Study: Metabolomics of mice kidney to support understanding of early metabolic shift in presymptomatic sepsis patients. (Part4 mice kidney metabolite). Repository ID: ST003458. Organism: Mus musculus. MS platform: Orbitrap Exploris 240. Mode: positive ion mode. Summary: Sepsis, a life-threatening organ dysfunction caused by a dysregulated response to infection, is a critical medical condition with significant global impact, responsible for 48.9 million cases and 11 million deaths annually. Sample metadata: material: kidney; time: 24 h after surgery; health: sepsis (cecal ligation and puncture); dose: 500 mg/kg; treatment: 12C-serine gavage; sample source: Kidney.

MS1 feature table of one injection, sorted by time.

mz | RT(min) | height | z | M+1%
126.091 | 6.69 | 3.2e5 | - | -
416.249 | 6.69 | 2.7e5 | - | -
332.218 | 6.70 | 2.1e6 | - | -
216.123 | 6.70 | 1.9e6 | - | -
243.170 | 6.70 | 1.9e6 | - | -
594.312 | 6.70 | 1.5e6 | 2 | 48
375.130 | 6.70 | 1.5e6 | - | -
804.665 | 6.70 | 1.3e6 | - | -
226.081 | 6.70 | 1.1e6 | - | -
804.414 | 6.70 | 1.0e6 | 2 | 53
588.306 | 6.70 | 8.3e5 | - | -
596.290 | 6.70 | 8.1e5 | - | -
354.200 | 6.70 | 7.6e5 | - | -
505.790 | 6.70 | 7.0e5 | 2 | 64
596.039 | 6.70 | 6.7e5 | - | -
716.695 | 6.70 | 6.3e5 | - | -
671.383 | 6.70 | 6.2e5 | 3 | 103
397.112 | 6.70 | 6.2e5 | - | -
794.718 | 6.70 | 5.7e5 | - | -
391.201 | 6.70 | 5.6e5 | - | -
588.055 | 6.70 | 5.4e5 | 2 | 109
207.057 | 6.70 | 5.4e5 | - | -
289.116 | 6.70 | 5.2e5 | - | -
360.195 | 6.70 | 4.8e5 | - | -
537.305 | 6.70 | 4.6e5 | - | -
460.277 | 6.70 | 4.5e5 | - | -
599.653 | 6.70 | 4.5e5 | - | -
655.345 | 6.70 | 4.0e5 | - | -
400.187 | 6.70 | 3.4e5 | - | -
692.375 | 6.70 | 3.0e5 | - | -
702.378 | 6.70 | 3.0e5 | 3 | 179
143.107 | 6.70 | 2.8e5 | - | -
275.160 | 6.71 | 2.2e6 | - | -
674.051 | 6.71 | 1.8e6 | 3 | 140
586.314 | 6.71 | 1.8e6 | - | -
695.919 | 6.71 | 1.4e6 | 2 | 115
412.210 | 6.71 | 1.3e6 | - | -
586.063 | 6.71 | 1.2e6 | 2 | 86
336.138 | 6.71 | 1.1e6 | - | -
781.083 | 6.71 | 1.1e6 | 3 | 122
233.092 | 6.71 | 1.1e6 | - | -
393.757 | 6.71 | 8.1e5 | - | -
506.041 | 6.71 | 8.0e5 | - | -
670.913 | 6.71 | 7.4e5 | 2 | 53
186.112 | 6.71 | 7.0e5 | - | -
732.435 | 6.71 | 6.3e5 | - | -
732.183 | 6.71 | 6.1e5 | - | -
204.123 | 6.71 | 5.9e5 | - | -
927.555 | 6.71 | 5.0e5 | 3 | 145
670.658 | 6.71 | 4.1e5 | 2 | 90
566.805 | 6.71 | 4.1e5 | - | -
73.065 | 6.71 | 4.1e5 | - | -
397.185 | 6.71 | 3.8e5 | - | -
731.932 | 6.71 | 3.4e5 | - | -
696.170 | 6.72 | 1.9e6 | 2 | 46
520.332 | 6.72 | 1.7e6 | - | -
559.344 | 6.72 | 1.1e6 | 2 | 58
297.142 | 6.72 | 8.5e5 | - | -
269.147 | 6.72 | 8.0e5 | - | -
723.805 | 6.72 | 6.1e5 | - | -
541.296 | 6.72 | 5.9e5 | 2 | 58
724.005 | 6.72 | 5.5e5 | - | -
591.809 | 6.72 | 5.4e5 | 2 | 78
275.113 | 6.72 | 5.2e5 | - | -
196.097 | 6.72 | 4.7e5 | - | -
387.163 | 6.72 | 4.5e5 | - | -
515.319 | 6.72 | 4.5e5 | - | -
394.197 | 6.72 | 2.5e5 | - | -
679.757 | 6.74 | 1.9e6 | 3 | 103
226.144 | 6.74 | 1.8e6 | - | -
520.351 | 6.74 | 1.7e6 | - | -
510.320 | 6.74 | 1.0e6 | - | -
510.070 | 6.74 | 1.0e6 | 2 | 82
713.423 | 6.74 | 8.6e5 | 1 | 32
548.305 | 6.74 | 7.7e5 | 1 | 35
730.064 | 6.74 | 7.6e5 | 3 | 116
357.215 | 6.74 | 7.2e5 | 2 | 58
723.604 | 6.74 | 6.7e5 | - | -
186.149 | 6.74 | 5.0e5 | - | -
329.157 | 6.74 | 4.7e5 | - | -
594.700 | 6.74 | 4.5e5 | 3 | 99
904.506 | 6.74 | 4.5e5 | - | -
774.128 | 6.74 | 4.1e5 | 3 | 73
524.830 | 6.74 | 4.1e5 | 2 | 67
684.401 | 6.74 | 4.0e5 | - | -
513.573 | 6.74 | 4.0e5 | - | -
755.374 | 6.74 | 3.6e5 | - | -
799.429 | 6.74 | 3.4e5 | - | -
718.934 | 6.74 | 3.4e5 | - | -
352.186 | 6.74 | 3.4e5 | - | -
784.219 | 6.74 | 3.2e5 | - | -
378.203 | 6.74 | 3.0e5 | - | -
633.869 | 6.74 | 2.6e5 | - | -
417.234 | 6.74 | 2.6e5 | - | -
492.318 | 6.75 | 1.3e6 | - | -
499.804 | 6.75 | 1.0e6 | 2 | 61
309.181 | 6.75 | 9.4e5 | 1 | 19
261.145 | 6.75 | 9.3e5 | - | -
494.779 | 6.75 | 7.9e5 | - | -
366.202 | 6.75 | 5.8e5 | - | -
403.252 | 6.75 | 5.7e5 | - | -
621.720 | 6.75 | 5.5e5 | - | -
593.667 | 6.75 | 5.1e5 | 3 | 151
285.124 | 6.75 | 5.0e5 | - | -
731.441 | 6.75 | 4.7e5 | 3 | 129
565.016 | 6.75 | 3.9e5 | - | -
699.674 | 6.75 | 3.7e5 | - | -
206.154 | 6.75 | 3.5e5 | - | -
238.105 | 6.75 | 3.4e5 | - | -
549.083 | 6.75 | 3.3e5 | - | -
548.833 | 6.75 | 3.3e5 | - | -
807.921 | 6.75 | 3.3e5 | - | -
422.582 | 6.75 | 2.8e5 | - | -
123.117 | 6.75 | 2.8e5 | - | -
600.314 | 6.76 | 1.4e6 | 1 | 43
273.121 | 6.76 | 1.1e6 | - | -
180.102 | 6.76 | 1.0e6 | - | -
380.218 | 6.76 | 9.6e5 | - | -
588.018 | 6.76 | 6.7e5 | - | -
708.763 | 6.76 | 6.7e5 | - | -
708.563 | 6.76 | 5.5e5 | - | -
402.200 | 6.76 | 5.2e5 | - | -
340.260 | 6.76 | 4.9e5 | - | -
708.963 | 6.76 | 4.6e5 | - | -
239.089 | 6.76 | 4.3e5 | - | -
163.075 | 6.76 | 4.3e5 | - | -
405.215 | 6.76 | 4.1e5 | - | -
885.451 | 6.76 | 3.2e5 | - | -
310.150 | 6.76 | 2.6e5 | - | -
578.852 | 6.77 | 9.7e5 | 2 | 63
588.995 | 6.77 | 9.6e5 | 3 | 92
485.309 | 6.77 | 7.6e5 | - | -
597.837 | 6.77 | 6.7e5 | 2 | 72
822.440 | 6.77 | 4.2e5 | - | -
190.086 | 6.77 | 3.4e5 | - | -
166.086 | 6.77 | 3.0e5 | - | -
117.091 | 6.77 | 2.6e5 | - | -
606.315 | 6.78 | 1.8e6 | 2 | 69
564.360 | 6.78 | 1.6e6 | - | -
472.783 | 6.78 | 9.5e5 | - | -
604.846 | 6.78 | 9.0e5 | 2 | 55
344.222 | 6.78 | 8.6e5 | - | -
352.197 | 6.78 | 8.2e5 | - | -
488.254 | 6.78 | 7.4e5 | - | -
384.190 | 6.78 | 6.5e5 | - | -
800.429 | 6.78 | 5.6e5 | - | -
421.245 | 6.78 | 5.1e5 | - | -
688.369 | 6.78 | 4.8e5 | - | -
309.145 | 6.78 | 3.9e5 | - | -
842.211 | 6.78 | 3.4e5 | - | -
233.102 | 6.78 | 2.8e5 | - | -
443.227 | 6.78 | 2.5e5 | - | -
530.330 | 6.79 | 2.2e6 | 1 | 31
694.915 | 6.79 | 1.8e6 | 2 | 53
695.165 | 6.79 | 1.4e6 | - | -
694.664 | 6.79 | 9.4e5 | - | -
764.411 | 6.79 | 7.5e5 | 2 | 76
413.276 | 6.79 | 7.4e5 | - | -
558.658 | 6.79 | 7.1e5 | 3 | 99
193.143 | 6.79 | 6.6e5 | - | -
812.950 | 6.79 | 6.2e5 | - | -
437.240 | 6.79 | 5.4e5 | - | -
572.587 | 6.79 | 4.8e5 | - | -
796.435 | 6.79 | 4.4e5 | 3 | 104
504.319 | 6.79 | 4.3e5 | - | -
626.285 | 6.79 | 4.3e5 | 2 | 67
684.431 | 6.79 | 4.2e5 | - | -
346.324 | 6.79 | 3.8e5 | - | -
812.698 | 6.79 | 3.4e5 | 2 | 147
472.350 | 6.79 | 3.3e5 | - | -
787.432 | 6.79 | 3.1e5 | - | -
459.221 | 6.79 | 2.9e5 | - | -
726.397 | 6.79 | 2.9e5 | - | -
752.148 | 6.79 | 2.6e5 | - | -
804.761 | 6.79 | 2.6e5 | - | -
423.258 | 6.80 | 1.4e6 | 1 | 25
572.815 | 6.80 | 1.1e6 | 2 | 56
762.780 | 6.80 | 7.2e5 | - | -
316.187 | 6.80 | 7.0e5 | - | -
714.734 | 6.80 | 6.3e5 | 3 | 101
607.346 | 6.80 | 6.1e5 | - | -
485.255 | 6.80 | 4.8e5 | - | -
715.235 | 6.80 | 4.5e5 | - | -
744.409 | 6.80 | 4.4e5 | - | -
616.359 | 6.80 | 4.1e5 | - | -
714.566 | 6.80 | 4.0e5 | - | -
759.943 | 6.80 | 3.6e5 | - | -
857.680 | 6.80 | 3.5e5 | - | -
553.777 | 6.80 | 3.4e5 | - | -
589.825 | 6.80 | 3.3e5 | - | -
185.117 | 6.80 | 2.8e5 | - | -
594.315 | 6.81 | 1.3e6 | 2 | 64
199.144 | 6.81 | 1.0e6 | - | -
278.142 | 6.81 | 8.7e5 | - | -
534.288 | 6.81 | 8.2e5 | 3 | 69
544.790 | 6.81 | 7.9e5 | - | -
394.234 | 6.81 | 7.2e5 | - | -
213.160 | 6.81 | 5.2e5 | - | -
299.140 | 6.81 | 5.0e5 | - | -
340.163 | 6.81 | 4.8e5 | - | -
845.454 | 6.81 | 3.3e5 | - | -
521.970 | 6.81 | 3.2e5 | - | -
755.455 | 6.81 | 2.5e5 | - | -
472.765 | 6.82 | 1.8e6 | 2 | 57
839.473 | 6.82 | 1.2e6 | 2 | 89
428.797 | 6.82 | 6.2e5 | - | -
493.303 | 6.82 | 5.6e5 | - | -
504.283 | 6.82 | 3.4e5 | - | -
199.096 | 6.82 | 2.9e5 | - | -
870.745 | 6.83 | 1.9e6 | - | -
696.396 | 6.83 | 1.9e6 | - | -
870.493 | 6.83 | 1.7e6 | 2 | 73
580.664 | 6.83 | 1.6e6 | 3 | 60
580.831 | 6.83 | 1.4e6 | - | -
697.197 | 6.83 | 1.3e6 | - | -
249.127 | 6.83 | 9.2e5 | - | -
608.385 | 6.83 | 8.7e5 | - | -
580.497 | 6.83 | 7.5e5 | - | -
718.897 | 6.83 | 6.9e5 | 2 | 102
338.205 | 6.83 | 6.1e5 | - | -
653.767 | 6.83 | 5.2e5 | - | -
556.802 | 6.83 | 4.6e5 | - | -
573.814 | 6.83 | 4.5e5 | - | -
719.645 | 6.83 | 4.0e5 | - | -
817.209 | 6.83 | 3.8e5 | - | -
803.446 | 6.83 | 3.5e5 | - | -
423.229 | 6.83 | 3.3e5 | - | -
652.348 | 6.83 | 3.0e5 | - | -
395.225 | 6.83 | 2.7e5 | - | -
107.085 | 6.83 | 2.6e5 | - | -
210.110 | 6.84 | 2.1e6 | - | -
474.283 | 6.84 | 1.4e6 | - | -
557.334 | 6.84 | 1.4e6 | - | -
387.261 | 6.84 | 1.2e6 | - | -
433.248 | 6.84 | 1.1e6 | - | -
870.243 | 6.84 | 9.4e5 | - | -
572.340 | 6.84 | 9.3e5 | - | -
832.713 | 6.84 | 8.8e5 | - | -
644.687 | 6.84 | 7.8e5 | 3 | 78
733.713 | 6.84 | 6.9e5 | 3 | 121
832.461 | 6.84 | 5.8e5 | 2 | 125
188.128 | 6.84 | 5.7e5 | - | -
95.085 | 6.84 | 5.6e5 | - | -
905.513 | 6.84 | 4.9e5 | - | -
455.230 | 6.84 | 4.4e5 | - | -
499.333 | 6.84 | 3.5e5 | - | -
579.316 | 6.84 | 3.3e5 | - | -
659.354 | 6.84 | 2.9e5 | - | -
763.078 | 6.84 | 2.8e5 | - | -
710.359 | 6.84 | 2.8e5 | - | -
317.126 | 6.84 | 2.8e5 | - | -
153.091 | 6.84 | 2.7e5 | - | -
125.096 | 6.84 | 2.6e5 | - | -
668.113 | 6.86 | 1.6e6 | - | -
290.150 | 6.86 | 1.1e6 | - | -
667.862 | 6.86 | 1.0e6 | 2 | 120
890.482 | 6.86 | 7.5e5 | - | -
302.207 | 6.86 | 6.7e5 | - | -
403.255 | 6.86 | 5.5e5 | - | -
409.242 | 6.86 | 4.9e5 | - | -
801.436 | 6.86 | 4.7e5 | - | -
324.190 | 6.86 | 3.9e5 | - | -
651.383 | 6.86 | 3.2e5 | 2 | 113
660.394 | 6.86 | 2.6e5 | - | -
683.379 | 6.87 | 1.9e6 | 2 | 67
172.133 | 6.87 | 1.6e6 | - | -
514.335 | 6.87 | 1.5e6 | - | -
342.239 | 6.87 | 1.4e6 | - | -
656.690 | 6.87 | 1.1e6 | - | -
372.190 | 6.87 | 9.2e5 | - | -
874.223 | 6.87 | 8.7e5 | - | -
494.296 | 6.87 | 8.6e5 | - | -
155.107 | 6.87 | 7.7e5 | - | -
811.748 | 6.87 | 7.4e5 | 3 | 121
874.475 | 6.87 | 7.4e5 | - | -
226.141 | 6.87 | 7.3e5 | - | -
657.360 | 6.87 | 6.8e5 | - | -
571.356 | 6.87 | 6.3e5 | - | -
417.271 | 6.87 | 5.6e5 | - | -
645.944 | 6.87 | 5.5e5 | - | -
425.237 | 6.87 | 4.9e5 | - | -
642.852 | 6.87 | 4.8e5 | - | -
109.101 | 6.87 | 4.1e5 | - | -
173.117 | 6.87 | 4.0e5 | - | -
406.755 | 6.87 | 3.8e5 | - | -
479.774 | 6.88 | 2.2e6 | 2 | 51
183.102 | 6.88 | 1.3e6 | - | -
86.096 | 6.88 | 1.2e6 | - | -
806.928 | 6.88 | 9.7e5 | 2 | 64
132.102 | 6.88 | 9.5e5 | - | -
137.096 | 6.88 | 6.9e5 | - | -
773.405 | 6.88 | 6.7e5 | 3 | 125
645.744 | 6.88 | 6.6e5 | - | -
721.390 | 6.88 | 6.4e5 | - | -
242.139 | 6.88 | 6.4e5 | - | -
652.413 | 6.88 | 6.4e5 | - | -
781.324 | 6.88 | 5.8e5 | - | -
523.350 | 6.88 | 5.8e5 | - | -
781.213 | 6.88 | 5.8e5 | - | -
806.677 | 6.88 | 5.4e5 | 2 | 135
431.250 | 6.88 | 4.0e5 | - | -
643.103 | 6.88 | 3.8e5 | - | -
166.086 | 6.88 | 3.4e5 | - | -
656.189 | 6.88 | 3.3e5 | - | -
201.112 | 6.88 | 3.3e5 | - | -
856.464 | 6.88 | 2.9e5 | - | -
574.822 | 6.88 | 2.9e5 | - | -
720.633 | 6.88 | 2.6e5 | - | -
590.357 | 6.88 | 2.6e5 | - | -
571.319 | 6.89 | 2.1e6 | 2 | 37
761.089 | 6.89 | 2.0e6 | 3 | 135
571.068 | 6.89 | 1.5e6 | 2 | 104
732.937 | 6.89 | 1.5e6 | - | -
695.369 | 6.89 | 1.3e6 | 3 | 95
521.289 | 6.89 | 1.1e6 | - | -
847.693 | 6.89 | 1.1e6 | 2 | 69
678.357 | 6.89 | 8.8e5 | - | -
732.686 | 6.89 | 8.5e5 | 2 | 122
678.557 | 6.89 | 8.4e5 | - | -
373.245 | 6.89 | 8.4e5 | - | -
582.659 | 6.89 | 7.3e5 | - | -
387.297 | 6.89 | 6.6e5 | - | -
413.276 | 6.89 | 6.1e5 | - | -
678.757 | 6.89 | 5.8e5 | - | -
678.156 | 6.89 | 5.5e5 | - | -
705.883 | 6.89 | 4.6e5 | - | -
878.985 | 6.89 | 4.4e5 | - | -
540.778 | 6.89 | 4.4e5 | - | -
583.327 | 6.89 | 3.9e5 | - | -
781.436 | 6.89 | 3.8e5 | - | -
645.543 | 6.89 | 3.8e5 | - | -
809.422 | 6.89 | 3.1e5 | - | -
819.443 | 6.89 | 2.8e5 | - | -
646.346 | 6.89 | 2.5e5 | - | -
238.105 | 6.90 | 2.0e6 | - | -
267.132 | 6.90 | 1.6e6 | - | -
389.219 | 6.90 | 1.3e6 | - | -
200.128 | 6.90 | 1.3e6 | - | -
359.229 | 6.90 | 9.9e5 | - | -
847.945 | 6.90 | 9.6e5 | 2 | 54
762.942 | 6.90 | 8.1e5 | 2 | 96
596.797 | 6.90 | 7.8e5 | - | -
590.965 | 6.90 | 7.0e5 | - | -
332.218 | 6.90 | 7.0e5 | - | -
411.201 | 6.90 | 6.8e5 | - | -
847.442 | 6.90 | 4.8e5 | - | -
631.671 | 6.90 | 4.7e5 | - | -
703.586 | 6.90 | 4.0e5 | - | -
472.256 | 6.90 | 3.8e5 | - | -
795.441 | 6.90 | 3.7e5 | - | -
822.456 | 6.90 | 3.5e5 | - | -
381.211 | 6.90 | 3.2e5 | - | -
456.282 | 6.91 | 1.3e6 | - | -
331.163 | 6.91 | 8.1e5 | - | -
415.304 | 6.91 | 7.5e5 | - | -
581.325 | 6.91 | 6.4e5 | 2 | 67
218.139 | 6.91 | 5.8e5 | - | -
703.704 | 6.91 | 5.7e5 | - | -
756.397 | 6.91 | 5.6e5 | 2 | 92
624.354 | 6.91 | 4.9e5 | - | -
837.095 | 6.91 | 3.8e5 | - | -
722.423 | 6.91 | 3.7e5 | 2 | 94
885.942 | 6.91 | 3.0e5 | - | -
784.753 | 6.92 | 2.3e6 | 3 | 123
614.330 | 6.92 | 1.7e6 | - | -
602.304 | 6.92 | 1.7e6 | 2 | 58
628.368 | 6.92 | 1.3e6 | - | -
686.722 | 6.92 | 1.0e6 | 3 | 114
407.229 | 6.92 | 7.8e5 | - | -
652.829 | 6.92 | 7.7e5 | 2 | 63
173.081 | 6.92 | 6.1e5 | - | -
198.112 | 6.92 | 5.6e5 | - | -
696.438 | 6.92 | 5.4e5 | - | -
731.380 | 6.92 | 5.2e5 | - | -
783.961 | 6.92 | 4.7e5 | 2 | 81
72.081 | 6.92 | 4.6e5 | - | -
335.137 | 6.92 | 4.2e5 | - | -
786.048 | 6.92 | 3.7e5 | - | -
374.229 | 6.92 | 3.6e5 | - | -
283.142 | 6.92 | 3.5e5 | - | -
637.026 | 6.92 | 3.3e5 | - | -
695.411 | 6.92 | 2.7e5 | - | -
619.327 | 6.93 | 1.5e6 | 2 | 75
619.578 | 6.93 | 1.5e6 | - | -
650.349 | 6.93 | 1.4e6 | 1 | 35
717.150 | 6.93 | 1.2e6 | - | -
537.293 | 6.93 | 1.1e6 | 2 | 53
578.377 | 6.93 | 7.3e5 | - | -
716.900 | 6.93 | 6.9e5 | 2 | 131
572.330 | 6.93 | 6.7e5 | - | -
842.432 | 6.93 | 5.9e5 | - | -
764.399 | 6.93 | 5.6e5 | 1 | 67
825.430 | 6.93 | 5.6e5 | 3 | 175
656.353 | 6.93 | 5.4e5 | - | -
695.077 | 6.93 | 5.1e5 | - | -
832.128 | 6.93 | 4.9e5 | - | -
842.832 | 6.93 | 4.8e5 | - | -
439.253 | 6.93 | 4.8e5 | - | -
717.654 | 6.93 | 4.4e5 | - | -
842.631 | 6.93 | 3.4e5 | - | -
